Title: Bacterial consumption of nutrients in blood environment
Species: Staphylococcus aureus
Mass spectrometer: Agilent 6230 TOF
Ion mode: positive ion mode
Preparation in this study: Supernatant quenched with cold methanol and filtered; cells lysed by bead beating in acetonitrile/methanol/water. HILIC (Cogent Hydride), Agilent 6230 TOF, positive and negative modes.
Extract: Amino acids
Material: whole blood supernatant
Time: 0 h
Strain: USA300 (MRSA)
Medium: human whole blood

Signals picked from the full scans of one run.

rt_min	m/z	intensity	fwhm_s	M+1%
21.78	277.136	1.1e4	13	-
21.80	285.112	1.5e4	34	-
21.80	262.090	1.2e4	13	-
21.80	327.144	1.2e4	16	-
21.80	209.185	8.8e3	17	-
21.82	281.137	1.2e4	31	-
21.82	248.088	1.2e4	14	-
21.82	272.965	7.8e3	53	-
21.83	127.032	4.0e4	10	-
21.83	278.204	2.0e4	8	-
21.83	203.062	1.9e4	9	-
21.83	273.084	9.6e3	12	-
21.83	323.166	9.2e3	9	-
21.83	113.047	9.2e3	36	-
21.83	216.083	8.8e3	8	-
21.85	327.075	1.1e4	16	-
21.85	296.158	1.0e4	34	-
21.88	278.213	1.8e4	24	-
21.88	278.145	1.1e4	24	-
21.90	232.106	1.5e4	15	-
21.91	313.160	1.0e4	117	-
21.93	280.162	1.1e4	15	-
21.93	272.102	1.0e4	35	-
21.93	142.071	1.0e4	6	-
21.93	337.052	9.8e3	24	-
21.95	297.158	1.2e4	26	-
21.95	262.093	1.2e4	9	-
21.95	212.105	9.8e3	92	-
21.96	182.105	2.7e4	197	-
21.96	293.134	2.7e4	19	-
21.96	172.088	1.1e4	33	-
21.96	189.064	7.8e3	20	-
21.98	172.085	9.9e3	20	-
21.98	176.139	8.5e3	119	-
22.00	76.035	2.2e4	199	-
22.01	159.009	1.7e4	22	-
22.01	309.140	1.6e4	292	-
22.01	233.082	1.5e4	22	-
22.01	192.078	1.3e4	11	-
22.01	254.115	1.2e4	9	-
22.01	236.111	1.1e4	5	-
22.01	240.126	1.1e4	66	-
22.01	315.023	8.3e3	9	-
22.01	276.091	8.1e3	7	-
22.03	203.062	2.0e4	25	-
22.03	278.203	2.0e4	43	-
22.03	302.970	9.6e3	58	-
22.05	272.098	1.0e4	7	-
22.05	254.112	9.4e3	13	-
22.06	235.117	1.5e4	14	-
22.06	277.129	1.1e4	19	-
22.06	104.060	8.7e3	51	-
22.08	84.994	1.5e4	9	-
22.10	291.104	1.1e4	45	-
22.11	200.028	1.4e4	9	-
22.11	316.976	7.9e3	71	-
22.13	232.150	8.4e3	7	-
22.15	294.011	8.5e3	70	-
22.16	280.156	1.1e4	10	-
22.18	270.113	1.6e4	44	-
22.18	192.081	1.2e4	9	-
22.18	319.142	1.0e4	10	-
22.20	127.069	3.3e4	5	-
22.20	295.205	2.2e4	73	-
22.20	205.059	1.7e4	118	-
22.20	170.076	1.5e4	62	-
22.21	159.005	1.5e4	4	-
22.21	352.953	9.2e3	79	-
22.23	327.146	1.3e4	15	-
22.23	325.161	9.1e3	44	-
22.23	266.111	8.7e3	19	-
22.23	218.147	8.0e3	34	-
22.25	248.088	1.3e4	17	-
22.25	224.111	7.9e3	7	-
22.26	209.185	1.0e4	8	-
22.28	302.974	8.4e3	16	-
22.28	189.067	8.2e3	9	-
22.31	195.097	3.5e4	68	-
22.31	144.116	1.8e4	13	-
22.31	296.159	9.5e3	24	-
22.31	232.151	8.6e3	13	-
22.31	224.105	7.8e3	15	-
22.33	232.102	1.6e4	28	-
22.33	313.161	1.1e4	35	-
22.33	254.113	9.2e3	9	-
22.38	315.023	9.2e3	18	-
22.38	113.050	9.1e3	28	-
22.40	203.059	1.9e4	13	-
22.40	327.075	1.1e4	13	-
22.40	280.162	1.0e4	10	-
22.41	327.144	1.2e4	11	-
22.41	204.022	8.0e3	8	-
22.43	199.086	1.3e4	29	-
22.43	277.129	1.2e4	6	-
22.43	329.158	9.1e3	54	-
22.43	252.986	8.1e3	7	-
22.46	232.106	1.7e4	37	-
22.46	287.092	1.3e4	38	-
22.46	192.078	1.2e4	12	-
22.46	113.046	8.0e3	12	-
22.48	150.571	8.8e3	149	-
22.51	322.184	1.7e4	15	-
22.51	233.079	1.5e4	9	-
22.51	236.116	1.2e4	8	-
22.51	287.095	1.2e4	10	-
22.53	159.003	1.5e4	25	-
22.53	262.095	1.3e4	39	-
22.53	281.136	1.3e4	5	-
22.53	248.082	1.2e4	7	-
22.53	319.138	8.4e3	21	-
22.55	270.115	1.4e4	37	-
22.56	223.102	2.1e4	9	-
22.56	219.056	1.0e4	120	-
22.58	246.066	2.1e4	26	-
22.60	200.006	1.5e4	7	-
22.61	277.131	1.1e4	6	-
22.61	319.142	9.3e3	24	-
22.63	112.553	1.6e4	60	-
22.63	200.029	1.4e4	9	-
22.63	327.147	1.2e4	11	-
22.63	280.158	1.0e4	6	-
22.63	315.030	9.4e3	15	-
22.63	154.074	8.6e3	32	-
22.65	291.104	1.1e4	10	-
22.65	266.110	8.5e3	43	-
22.70	323.162	1.0e4	29	-
22.70	296.157	9.7e3	15	-
22.70	176.044	8.8e3	12	-
22.70	204.026	8.3e3	26	-
22.71	281.138	1.2e4	15	-
22.71	280.163	1.1e4	6	-
22.73	248.083	1.3e4	11	-
22.75	219.137	8.1e3	19	-
22.76	278.205	2.0e4	7	-
22.76	297.156	1.3e4	19	-
22.78	337.050	9.4e3	11	-
22.78	216.090	9.1e3	20	-
22.80	172.088	1.0e4	43	-
22.80	313.161	9.8e3	9	-
22.80	394.990	8.6e3	10	-
22.80	224.106	8.2e3	18	-
22.83	192.079	1.2e4	9	-
22.83	236.114	1.1e4	18	-
22.83	325.164	8.5e3	7	-
22.83	248.151	8.2e3	24	-
22.85	127.068	3.4e4	21	-
22.85	302.971	9.3e3	44	-
22.86	172.032	1.1e4	9	-
22.86	254.117	1.0e4	38	-
22.90	235.119	1.7e4	36	-
22.90	246.123	1.4e4	25	-
22.90	305.118	1.3e4	127	-
22.90	268.127	1.0e4	19	-
22.91	322.188	2.1e4	84	-
22.91	329.159	9.0e3	37	-
22.93	291.104	1.1e4	6	-
22.95	192.076	1.2e4	5	-
22.95	216.086	8.4e3	14	-
22.96	291.108	1.0e4	13	-
22.96	248.152	7.9e3	11	-
22.98	127.045	3.9e4	26	-
22.98	309.144	1.6e4	75	-
22.98	232.102	1.6e4	8	-
22.98	279.126	1.5e4	9	-
22.98	287.093	1.3e4	45	-
22.98	232.150	9.7e3	8	-
23.00	215.117	2.6e4	329	-
23.00	233.081	1.5e4	22	-
23.01	195.062	4.1e4	68	-
23.01	112.553	1.5e4	23	-
23.01	170.076	1.4e4	19	-
23.05	171.090	2.0e4	97	-
23.05	278.213	1.9e4	6	-
23.06	127.032	4.2e4	14	-
23.06	291.102	1.1e4	20	-
23.06	319.139	9.5e3	20	-
23.08	327.144	1.3e4	7	-
23.08	399.245	8.2e3	6	-
23.10	246.067	2.0e4	10	-
23.10	224.013	1.5e4	39	-
23.10	104.059	8.4e3	51	-
23.11	182.107	2.8e4	7	-
23.11	232.104	1.5e4	49	-
23.11	327.075	1.2e4	15	-
23.13	233.085	1.5e4	8	-
23.15	182.992	1.3e4	9	-
23.15	323.165	9.0e3	6	-
23.18	235.123	1.8e4	19	-
23.21	205.059	1.6e4	35	-
23.23	246.128	1.3e4	10	-
23.23	212.105	8.8e3	15	-
23.25	200.032	1.4e4	16	-
23.25	219.138	8.2e3	18	-
23.26	113.048	1.0e4	67	-
23.26	216.087	8.8e3	6	-
23.26	104.060	8.1e3	9	-
23.28	199.086	1.1e4	29	-
23.30	295.206	2.3e4	15	-
23.31	248.082	1.3e4	13	-
23.31	297.154	1.3e4	24	-
23.31	277.131	1.2e4	25	-
23.31	280.154	1.1e4	11	-
23.33	337.055	1.1e4	27	-
23.33	232.151	8.9e3	11	-
23.33	248.154	7.7e3	9	-
23.36	159.006	1.6e4	43	-
23.36	352.954	9.7e3	49	-
23.38	280.161	1.1e4	14	-
23.40	270.117	1.4e4	12	-
23.40	276.086	9.0e3	29	-
23.40	266.109	8.5e3	15	-
23.41	192.081	1.3e4	23	-
23.41	182.991	1.2e4	9	-
23.41	236.114	1.1e4	14	-
23.41	104.056	8.1e3	7	-
23.41	248.151	8.0e3	18	-
23.43	233.081	1.5e4	18	-
23.43	277.134	1.1e4	7	-
23.43	323.165	8.9e3	15	-
23.43	254.114	8.5e3	8	-
23.45	278.201	1.9e4	8	-
23.46	154.072	8.0e3	40	-
23.48	212.103	9.1e3	10	-
23.50	216.084	9.1e3	15	-
23.50	219.138	8.2e3	10	-
23.53	262.097	1.3e4	40	-
23.55	281.139	1.3e4	59	-
23.55	280.154	1.1e4	5	-
23.56	76.036	2.1e4	50	-
23.56	278.204	2.0e4	6	-
23.56	248.085	1.4e4	18	-
23.56	276.089	8.4e3	13	-
23.56	351.182	8.1e3	42	-
23.58	327.146	1.4e4	22	-
23.58	305.118	1.4e4	17	-
23.58	323.160	1.1e4	35	-
23.61	307.129	1.3e4	42	-
23.66	254.119	9.2e3	12	-
23.66	329.158	8.3e3	18	-
23.68	248.081	1.3e4	8	-
23.70	233.087	1.5e4	8	-
23.70	327.075	1.2e4	14	-
23.70	224.107	8.4e3	28	-
23.71	315.029	9.4e3	39	-
23.73	235.122	2.0e4	41	-
23.75	233.080	1.5e4	13	-
23.75	337.053	9.7e3	17	-
23.75	218.147	8.0e3	9	-
23.75	399.243	8.0e3	37	-
23.78	171.087	1.9e4	23	-
23.78	212.106	8.8e3	15	-
23.81	159.004	1.5e4	33	-
23.81	104.059	8.2e3	30	-
23.83	279.127	1.4e4	22	-
23.83	236.121	1.1e4	9	-
23.83	266.113	8.1e3	13	-
23.86	262.098	1.2e4	11	-
